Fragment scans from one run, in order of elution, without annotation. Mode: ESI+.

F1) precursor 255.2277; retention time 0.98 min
{"MZ": [95.086,97.100,103.075,111.080,115.078,117.091,121.098,125.095,129.086,135.115,139.113,143.103,149.130,163.149,181.157,187.166,219.212,237.225], "h": [64.1,59.4,54.7,53.1,39.1,75.0,46.9,40.6,56.2,76.6,42.2,60.9,78.1,100.0,51.6,60.9,57.8,43.8]}

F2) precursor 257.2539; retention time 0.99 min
{"MZ": [97.101,101.061,103.074,111.085,125.094,131.106,139.112,145.120,149.131,153.131,159.137,163.073,173.148,187.167,191.157,201.188,219.209,237.225], "h": [36.9,35.1,100.0,31.5,34.2,52.2,29.7,64.9,36.9,35.1,31.5,28.8,40.5,33.3,36.0,48.7,29.7,33.3]}

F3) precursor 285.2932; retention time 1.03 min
{"MZ": [95.084,101.057,103.076,111.117,117.092,121.100,139.112,145.122,149.132,153.125,173.152,181.153,201.187,205.179,233.212,243.227,247.237,265.249], "h": [55.3,37.9,100.0,38.9,69.9,39.8,39.8,44.7,33.0,34.9,42.7,65.0,52.4,63.1,37.9,46.6,68.0,42.7]}

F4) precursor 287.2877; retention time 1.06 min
{"MZ": [91.054,95.081,101.058,103.076,109.100,113.061,117.089,131.104,139.111,145.120,163.146,181.157,187.168,191.182,201.185,215.206,229.210,285.276], "h": [7.3,10.1,8.4,18.7,8.4,9.2,12.3,11.2,12.0,7.5,11.2,11.5,15.1,12.6,9.5,11.5,9.2,100.0]}

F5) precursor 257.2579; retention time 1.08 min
{"MZ": [101.061,103.076,109.099,111.080,111.116,117.090,123.115,135.115,137.130,139.109,145.123,149.132,159.136,163.146,173.152,187.169,219.207,237.220], "h": [37.6,100.0,41.4,29.3,50.4,54.9,36.9,30.8,34.6,38.4,48.9,51.9,57.2,30.8,42.9,44.4,83.5,51.1]}

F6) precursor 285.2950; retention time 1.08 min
{"MZ": [103.075,109.100,111.077,119.083,121.098,125.095,139.110,145.122,153.124,155.140,163.081,177.161,201.183,209.209,215.198,243.231,247.238,248.250], "h": [66.3,33.7,47.0,32.5,36.2,53.0,100.0,28.9,36.2,27.7,32.5,37.4,45.8,36.2,86.8,36.2,43.4,28.9]}

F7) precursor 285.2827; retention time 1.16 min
{"MZ": [97.104,103.074,109.100,111.080,117.091,121.101,135.116,139.110,153.126,167.140,173.151,177.160,187.169,201.183,215.199,247.241,248.239,265.253], "h": [60.9,100.0,38.4,41.7,48.3,68.9,43.7,44.4,37.1,37.7,47.7,49.0,55.6,45.7,60.3,39.1,35.1,52.3]}

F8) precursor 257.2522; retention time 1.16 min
{"MZ": [96.088,100.081,101.064,103.074,109.098,117.088,131.109,135.116,139.110,145.122,149.131,159.137,163.149,168.142,173.154,191.166,195.172,219.210], "h": [26.1,25.0,25.0,100.0,34.8,51.1,41.3,62.0,54.3,40.2,39.1,27.2,35.9,25.0,73.9,25.0,56.5,37.0]}

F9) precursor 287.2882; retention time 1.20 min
{"MZ": [98.070,101.060,103.076,109.105,113.059,117.088,131.104,135.116,137.130,139.108,143.105,145.120,151.145,191.180,215.198,247.241,265.253,285.277], "h": [10.0,11.5,26.0,19.5,9.6,14.6,10.3,10.7,11.9,10.7,13.0,15.3,11.5,12.6,10.0,16.9,13.8,100.0]}

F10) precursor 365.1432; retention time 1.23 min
{"MZ": [188.066,201.048,280.959,305.289,313.091,317.207,322.980,345.985,363.219], "h": [100.0,42.6,46.8,40.4,49.0,42.6,42.6,40.4,51.0]}

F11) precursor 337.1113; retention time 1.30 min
{"MZ": [129.015,151.017,180.996,189.049,194.079,205.090,216.047,229.205,277.057,295.205,331.205,335.178], "h": [69.0,96.6,65.5,69.0,79.3,58.6,93.1,65.5,65.5,100.0,62.1,51.7]}

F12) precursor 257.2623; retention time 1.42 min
{"MZ": [93.071,103.073,109.100,111.079,111.114,117.088,121.102,135.115,139.113,145.124,149.133,153.124,159.137,163.051,163.152,173.152,187.167,205.176], "h": [60.0,100.0,48.6,37.1,58.6,52.9,58.6,95.7,80.0,41.4,60.0,54.3,84.3,38.6,55.7,77.1,60.0,40.0]}

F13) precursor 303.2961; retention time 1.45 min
{"MZ": [103.075,107.048,121.103,130.049,137.061,138.070,138.985,141.124,149.060,167.102,183.110,202.186,239.962,262.060,267.173,285.276,286.279,293.176], "h": [10.3,8.2,8.5,7.8,7.8,7.1,7.5,7.1,7.8,8.9,7.5,7.5,10.0,8.5,10.0,100.0,24.6,7.5]}

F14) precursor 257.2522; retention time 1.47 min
{"MZ": [93.071,95.084,97.103,101.059,103.075,107.083,111.078,117.090,125.096,125.129,129.089,135.114,139.109,163.149,177.163,187.165,219.208,237.220], "h": [43.8,51.0,56.2,45.9,95.9,36.5,70.9,100.0,49.0,43.8,37.5,39.6,88.5,61.5,59.4,55.2,79.2,37.5]}

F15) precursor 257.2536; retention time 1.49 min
{"MZ": [89.057,95.085,103.075,107.083,109.100,111.116,117.090,125.096,135.115,139.108,145.119,149.133,159.136,173.150,177.165,187.166,219.209,237.217], "h": [24.4,29.0,100.0,24.4,31.8,21.6,30.1,21.6,31.8,27.3,35.8,26.7,23.3,31.2,23.9,23.9,32.4,23.3]}

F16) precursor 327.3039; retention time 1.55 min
{"MZ": [92.056,95.084,97.100,109.100,111.117,123.114,125.098,127.147,137.132,149.145,267.266,268.268,284.215,285.277,286.281,287.282,303.285,304.293], "h": [4.3,3.8,4.2,3.8,6.5,4.2,5.7,5.3,4.3,4.2,10.4,9.4,4.0,100.0,31.7,6.7,18.4,8.5]}

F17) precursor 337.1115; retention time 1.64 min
{"MZ": [103.054,126.098,151.118,167.072,181.082,223.082,243.031,248.034,275.267,278.094,300.879,303.201,313.211,321.107,334.260,335.220], "h": [79.2,83.3,79.2,100.0,100.0,79.2,79.2,79.2,79.2,83.3,87.5,79.2,62.5,79.2,83.3,100.0]}

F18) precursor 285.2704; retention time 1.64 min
{"MZ": [93.070,95.082,103.074,109.100,113.094,117.090,121.101,131.104,139.110,149.132,159.136,181.158,201.185,215.198,243.230,247.237,265.251,283.148], "h": [62.7,76.1,52.2,74.6,56.7,73.1,59.7,53.7,100.0,76.1,59.7,53.7,49.2,53.7,73.1,91.0,74.6,68.7]}

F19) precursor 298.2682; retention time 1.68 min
{"MZ": [95.085,97.062,99.077,103.073,109.100,111.080,123.115,137.132,143.105,143.980,151.147,183.180,239.234,257.246,258.249,259.250,275.257,276.261], "h": [8.1,4.8,4.6,6.7,4.4,5.6,17.9,5.4,5.0,4.6,5.2,5.0,20.8,100.0,35.5,6.7,25.8,15.1]}

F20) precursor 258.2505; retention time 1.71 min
{"MZ": [95.086,101.058,103.075,107.082,111.116,115.075,121.098,125.099,131.104,139.110,159.140,163.147,173.157,177.165,187.169,219.203,237.227,258.250], "h": [17.2,27.6,59.0,29.1,32.8,18.7,32.1,19.4,31.3,18.7,20.1,30.6,29.9,18.7,46.3,19.4,27.6,100.0]}

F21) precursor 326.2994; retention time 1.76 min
{"MZ": [109.100,111.116,123.115,163.146,179.176,187.170,193.197,201.184,229.217,265.251,267.267,268.270,285.277,286.281,287.285,303.289,304.293], "h": [3.1,3.2,6.4,3.3,4.9,3.9,3.3,4.9,3.1,4.1,17.8,5.1,100.0,31.4,3.7,21.0,3.9]}

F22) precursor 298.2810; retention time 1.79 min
{"MZ": [117.997,123.119,145.103,146.000,149.132,163.150,181.157,201.187,221.224,239.234,240.239,257.247,257.899,258.248,259.255,274.170,275.257,276.259], "h": [4.0,6.5,4.2,4.0,6.1,5.6,5.8,4.7,11.1,34.5,5.0,100.0,4.3,22.6,6.0,4.0,22.9,8.5]}

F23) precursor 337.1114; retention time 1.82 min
{"MZ": [109.076,169.986,181.081,206.052,240.237,251.077,299.102,313.200,319.271,335.176,335.228], "h": [100.0,88.0,76.0,88.0,76.0,84.0,80.0,88.0,76.0,100.0,72.0]}

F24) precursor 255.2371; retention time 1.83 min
{"MZ": [103.074,109.100,115.072,117.089,127.118,131.107,139.114,149.131,153.124,157.123,159.136,167.105,173.153,187.165,191.165,201.190,215.930,253.099], "h": [54.9,49.0,51.0,64.7,45.1,72.6,100.0,58.8,51.0,52.9,88.2,49.0,60.8,76.5,47.1,47.1,45.1,64.7]}

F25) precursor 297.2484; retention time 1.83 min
{"MZ": [97.065,103.074,107.084,109.099,117.091,125.094,139.109,159.134,163.145,187.174,227.199,239.237,240.235,242.157,255.230,257.246,258.247,275.257], "h": [5.6,7.5,4.4,10.0,4.6,7.7,8.3,5.0,4.8,4.6,5.4,7.3,5.8,4.8,4.6,100.0,22.4,17.4]}

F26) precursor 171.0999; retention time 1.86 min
{"MZ": [93.034,99.053,107.085,111.009,112.957,127.038,128.981,130.964,135.078,137.056,138.042,140.980,143.020,145.979,155.108,169.046,169.089,171.098], "h": [7.5,9.8,7.9,9.8,9.0,7.9,7.1,11.7,8.6,7.5,9.4,7.1,9.8,9.4,9.4,11.3,10.2,100.0]}

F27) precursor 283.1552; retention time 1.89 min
{"MZ": [93.068,97.096,103.075,123.120,125.095,129.092,131.106,139.115,149.128,163.145,167.143,196.181,201.184,215.198,229.214,243.226,247.240,261.246], "h": [34.3,34.3,53.4,37.0,89.1,32.9,31.5,32.9,57.5,100.0,52.1,37.0,37.0,52.1,45.2,42.5,38.4,32.9]}

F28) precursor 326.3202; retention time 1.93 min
{"MZ": [95.085,97.067,109.107,111.116,124.123,170.203,179.182,181.162,201.186,265.252,267.266,268.271,283.259,285.277,286.280,287.285,303.288,304.300], "h": [4.6,4.2,4.9,4.4,4.4,4.6,4.9,4.6,8.4,4.9,30.6,8.0,5.6,100.0,37.9,11.3,30.2,11.5]}

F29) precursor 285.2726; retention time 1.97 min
{"MZ": [103.075,111.084,111.116,115.074,117.089,123.115,125.096,139.110,153.129,163.149,187.166,191.178,215.196,229.214,243.234,247.240,283.151,285.277], "h": [18.1,8.8,10.4,10.1,14.8,12.4,9.3,9.6,10.1,10.4,18.9,8.8,13.2,9.3,9.1,12.2,13.2,100.0]}

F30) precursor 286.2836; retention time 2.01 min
{"MZ": [95.087,103.076,107.080,109.101,111.079,111.117,117.090,121.100,129.094,131.108,149.129,167.141,171.099,201.185,229.211,265.253,267.154,286.281], "h": [32.2,32.9,23.1,28.0,25.2,32.9,28.7,25.2,19.6,23.8,25.9,23.8,26.6,22.4,32.9,24.5,28.0,100.0]}

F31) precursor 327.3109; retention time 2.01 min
{"MZ": [97.102,109.101,111.116,123.115,137.130,140.113,215.201,249.256,267.125,267.154,267.268,268.270,269.270,284.929,285.278,286.280,303.288,304.293], "h": [5.6,5.5,5.0,5.1,4.7,3.6,5.0,3.5,3.6,3.2,44.5,5.8,5.7,3.4,100.0,18.7,19.7,4.9]}

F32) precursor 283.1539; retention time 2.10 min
{"MZ": [95.085,97.096,103.073,111.116,121.066,135.114,136.124,139.107,149.131,185.090,186.119,201.185,215.197,229.211,242.046,247.020,281.136,281.246], "h": [51.4,27.0,100.0,33.8,28.4,36.5,31.1,28.4,52.7,32.4,35.1,45.9,71.6,28.4,33.8,35.1,32.4,45.9]}

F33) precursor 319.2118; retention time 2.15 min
{"MZ": [111.080,155.066,159.115,161.102,167.074,167.988,171.098,172.101,180.066,181.082,199.043,201.079,250.158,256.102,263.107,265.253,267.124,282.114], "h": [6.8,7.8,7.1,6.5,6.5,6.1,100.0,12.9,6.5,14.6,7.1,7.1,9.1,6.8,6.8,6.5,7.1,6.5]}

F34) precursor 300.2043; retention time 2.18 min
{"MZ": [109.104,122.034,123.114,133.080,137.060,143.117,157.117,177.162,207.066,239.234,240.241,257.246,258.249,275.256,276.262,283.174,285.276,287.186], "h": [6.1,5.1,10.3,9.0,16.7,7.0,4.1,4.3,4.3,16.1,8.3,100.0,28.5,30.2,5.0,10.9,7.1,5.0]}

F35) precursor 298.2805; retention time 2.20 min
{"MZ": [103.075,123.117,130.065,132.072,171.066,179.182,181.051,181.165,202.047,219.192,237.223,239.235,255.104,257.246,258.250,259.072,275.254,279.103], "h": [7.2,14.6,5.8,5.3,5.8,5.1,5.6,5.8,6.3,6.0,5.8,19.5,5.6,100.0,31.8,7.4,12.8,5.6]}

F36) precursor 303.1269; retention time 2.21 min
{"MZ": [94.041,122.036,137.059,138.061,143.114,152.059,172.087,185.130,201.184,205.088,205.935,220.055,241.085,243.111,260.261,273.119,285.277,285.315], "h": [10.4,21.1,100.0,17.7,9.6,6.1,6.4,7.2,6.1,6.1,6.1,7.5,13.9,6.4,9.1,11.0,10.7,7.5]}

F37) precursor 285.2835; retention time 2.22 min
{"MZ": [101.056,103.074,109.102,111.079,117.091,121.102,125.095,139.111,159.136,163.147,167.141,173.154,201.184,215.199,216.198,243.233,247.236,283.149], "h": [28.2,100.0,38.9,44.3,36.2,30.2,39.6,29.5,32.2,28.9,31.5,43.6,43.6,35.6,28.2,29.5,59.1,64.4]}

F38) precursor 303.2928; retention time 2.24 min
{"MZ": [94.039,99.043,102.066,113.058,122.035,137.058,141.072,142.085,143.114,148.049,170.066,188.069,232.061,285.277,285.319,286.169,286.288,292.921], "h": [8.9,8.1,9.2,10.3,19.6,100.0,8.5,10.0,21.4,10.3,9.6,9.6,9.2,14.8,10.3,8.9,9.2,8.5]}

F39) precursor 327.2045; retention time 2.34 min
{"MZ": [95.085,103.071,129.089,133.088,135.115,137.131,151.152,153.121,177.114,205.049,229.217,267.267,268.274,285.277,286.280,287.286,303.287,325.157], "h": [4.9,5.1,4.0,6.3,4.6,6.3,4.8,5.1,4.9,4.2,5.7,7.9,4.3,100.0,21.3,5.4,14.2,8.6]}

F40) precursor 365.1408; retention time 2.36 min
{"MZ": [120.079,138.981,166.068,167.069,176.082,200.063,215.058,243.099,244.129,245.803,303.052,303.083,304.247,309.069,317.221,319.058,324.045,363.160], "h": [32.1,24.4,24.4,25.6,28.2,28.2,37.2,25.6,25.6,28.2,26.9,26.9,30.8,26.9,29.5,33.3,26.9,100.0]}

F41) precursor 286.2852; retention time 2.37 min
{"MZ": [103.074,107.085,117.090,125.097,131.104,139.110,145.121,149.133,153.124,163.143,173.153,201.185,205.177,215.200,229.215,243.229,265.252,286.284], "h": [100.0,30.1,60.2,36.6,53.8,37.6,68.8,64.5,80.6,38.7,61.3,60.2,38.7,41.9,31.2,33.3,57.0,77.4]}

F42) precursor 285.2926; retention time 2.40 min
{"MZ": [103.075,111.077,115.078,117.090,123.115,125.131,135.118,149.131,153.126,173.154,187.171,191.178,201.183,215.199,230.219,233.206,265.143,283.149], "h": [100.0,14.0,14.0,31.5,19.2,14.9,39.7,27.5,25.3,18.3,32.8,17.0,36.2,29.7,14.9,15.7,17.9,40.6]}

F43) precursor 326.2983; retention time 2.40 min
{"MZ": [95.085,97.065,118.072,123.119,134.969,137.127,149.132,204.087,215.074,267.267,268.266,285.277,286.280,287.282,302.122,303.286,304.288,307.151], "h": [4.7,4.7,5.1,9.0,5.1,5.1,8.3,5.1,5.1,27.8,10.7,100.0,30.3,6.2,6.0,16.9,5.8,8.1]}

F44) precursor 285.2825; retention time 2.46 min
{"MZ": [89.059,103.073,109.099,117.090,125.093,129.089,135.116,139.109,153.127,164.150,173.152,181.157,201.185,209.190,265.139,265.249,283.115,283.150], "h": [19.1,26.1,18.6,18.6,19.1,18.6,19.1,26.6,25.6,19.1,23.6,19.6,27.6,23.6,26.1,22.6,36.2,100.0]}

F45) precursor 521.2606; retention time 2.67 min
{"MZ": [99.041,133.086,177.109,219.101,221.076,221.138,258.137,265.162,268.172,382.697,415.239,498.496,498.995,503.302,504.310,507.493,519.144,521.254], "h": [5.3,6.3,8.2,5.4,6.5,5.3,5.6,6.2,5.3,5.3,5.6,5.4,7.6,33.7,8.0,8.0,7.8,100.0]}

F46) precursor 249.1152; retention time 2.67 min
{"MZ": [105.070,115.053,128.061,130.069,131.084,141.070,144.063,145.067,147.040,150.044,150.139,152.058,171.089,187.071,188.081,189.095,233.116,249.111], "h": [8.1,11.9,10.8,8.8,14.2,11.2,8.1,7.8,8.1,7.5,9.5,9.2,8.5,17.6,13.2,12.5,9.2,100.0]}

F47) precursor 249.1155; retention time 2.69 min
{"MZ": [116.062,130.074,131.048,135.078,141.070,147.043,157.066,159.079,162.068,171.046,171.083,187.072,189.088,217.141,219.101,220.102,227.105,245.065], "h": [72.2,64.8,68.5,50.0,66.6,75.9,70.3,50.0,50.0,48.1,72.2,61.1,98.1,50.0,77.7,100.0,88.8,48.1]}

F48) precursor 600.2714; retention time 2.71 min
{"MZ": [159.078,187.076,189.089,199.070,204.078,216.079,218.092,221.081,221.116,231.099,232.105,233.116,249.110,250.116,251.125,267.121,268.127,587.323], "h": [13.1,5.3,3.5,5.6,8.1,5.7,6.1,3.4,3.5,6.0,5.7,4.0,100.0,13.6,8.9,46.2,5.8,6.1]}

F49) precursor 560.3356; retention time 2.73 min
{"MZ": [133.086,163.117,181.050,182.051,199.058,221.138,261.127,272.155,343.101,344.100,349.182,406.117,540.769,543.298,544.297,545.307,547.336,558.313], "h": [10.2,10.2,33.4,16.9,10.2,9.4,11.3,9.8,12.8,21.1,17.3,10.5,9.8,100.0,21.8,15.0,27.1,10.2]}

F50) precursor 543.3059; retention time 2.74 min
{"MZ": [111.044,133.084,155.069,177.112,181.046,219.098,261.132,283.155,285.128,305.155,327.199,446.238,456.259,498.487,507.490,507.989,541.262,543.301], "h": [11.0,40.9,12.5,25.2,15.7,27.3,14.2,9.5,9.5,16.9,13.1,11.9,14.5,9.8,9.8,12.2,11.6,100.0]}

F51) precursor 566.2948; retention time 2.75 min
{"MZ": [129.106,133.086,177.109,181.049,225.073,267.156,323.143,335.158,337.103,341.272,343.103,361.185,369.194,547.332,548.326,550.335,564.172,564.354], "h": [15.7,26.1,15.7,21.6,16.3,26.1,19.0,15.0,20.3,15.7,14.4,15.0,15.7,73.2,39.9,14.4,16.3,100.0]}

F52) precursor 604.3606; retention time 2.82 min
{"MZ": [133.087,193.022,199.055,199.096,221.137,261.129,305.163,307.154,323.139,349.178,365.137,367.207,499.278,570.322,587.324,588.329,589.337,591.362], "h": [7.0,3.9,4.0,8.8,4.8,5.4,9.1,5.3,5.3,5.9,5.4,4.6,3.9,4.3,100.0,29.0,7.0,15.6]}

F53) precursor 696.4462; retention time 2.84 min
{"MZ": [133.084,155.110,167.110,177.115,195.036,201.111,209.085,210.124,213.158,267.131,396.154,557.950,636.245,676.382,679.409,680.414,681.422,696.437], "h": [33.5,16.1,23.2,36.1,16.1,14.2,14.8,17.4,14.2,16.1,14.8,17.4,16.1,15.5,71.6,39.4,16.1,100.0]}

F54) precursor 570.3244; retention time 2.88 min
{"MZ": [115.088,149.026,161.057,168.081,179.068,193.089,195.069,202.064,221.133,249.108,286.061,362.167,405.163,538.954,567.254,567.562,568.180,570.316], "h": [7.3,7.7,10.9,8.9,7.7,7.7,7.3,7.3,7.0,20.4,7.3,11.5,7.0,7.0,8.0,7.0,8.3,100.0]}

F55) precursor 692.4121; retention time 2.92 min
{"MZ": [167.072,177.111,190.114,201.023,201.060,279.063,331.134,343.103,349.174,350.188,404.704,525.319,675.377,676.381,679.399,680.416,689.688,692.404], "h": [9.1,12.1,7.8,8.5,7.8,7.8,7.8,7.5,11.7,8.1,8.8,8.1,36.8,18.2,17.3,10.1,7.8,100.0]}

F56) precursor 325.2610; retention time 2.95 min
{"MZ": [103.052,107.068,122.038,131.108,133.064,137.056,163.074,163.131,185.114,191.077,205.111,247.239,267.264,285.278,286.279,295.131,303.286,323.162], "h": [9.0,10.7,10.4,7.5,8.1,31.9,19.7,68.1,9.3,8.1,10.1,8.7,16.8,100.0,28.4,12.8,20.3,8.1]}

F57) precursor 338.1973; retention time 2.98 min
{"MZ": [121.037,133.085,134.086,166.092,175.098,177.112,197.109,210.117,217.107,219.122,241.135,243.121,254.147,261.130,263.147,285.157,305.162,329.189], "h": [21.9,100.0,29.6,23.7,28.4,43.2,57.4,25.4,36.1,62.8,93.5,20.1,22.5,30.2,38.5,36.7,36.1,29.0]}

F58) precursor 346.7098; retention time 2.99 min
{"MZ": [133.086,137.061,155.068,163.071,164.079,177.090,185.115,186.121,219.121,221.117,221.143,241.134,263.144,285.164,307.257,338.192,338.693,340.202], "h": [15.7,12.2,14.5,17.4,11.9,10.5,100.0,22.7,12.2,14.5,11.6,22.7,27.6,11.9,11.0,57.6,15.7,11.0]}

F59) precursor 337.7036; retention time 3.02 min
{"MZ": [133.085,176.095,177.110,186.119,188.105,210.114,221.138,232.124,243.144,251.074,254.140,318.193,318.700,319.279,326.711,329.185,329.688,330.191], "h": [31.4,5.8,15.3,5.8,6.6,7.9,11.8,7.0,9.1,7.9,8.1,36.4,24.6,6.4,14.9,100.0,18.6,8.9]}

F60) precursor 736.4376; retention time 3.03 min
{"MZ": [154.122,155.093,185.111,219.080,221.138,288.160,309.192,395.169,516.182,619.192,634.286,701.397,702.398,719.405,720.401,723.445,733.247,736.430], "h": [7.4,7.4,8.0,7.4,10.1,7.1,7.4,7.1,7.1,7.4,8.0,9.2,7.1,35.2,18.6,11.8,13.3,100.0]}

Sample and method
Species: Homo sapiens
Instrument: maXis
Study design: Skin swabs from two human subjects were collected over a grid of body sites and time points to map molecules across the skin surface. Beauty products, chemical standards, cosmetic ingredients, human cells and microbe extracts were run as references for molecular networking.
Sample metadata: material: skin swab
Title: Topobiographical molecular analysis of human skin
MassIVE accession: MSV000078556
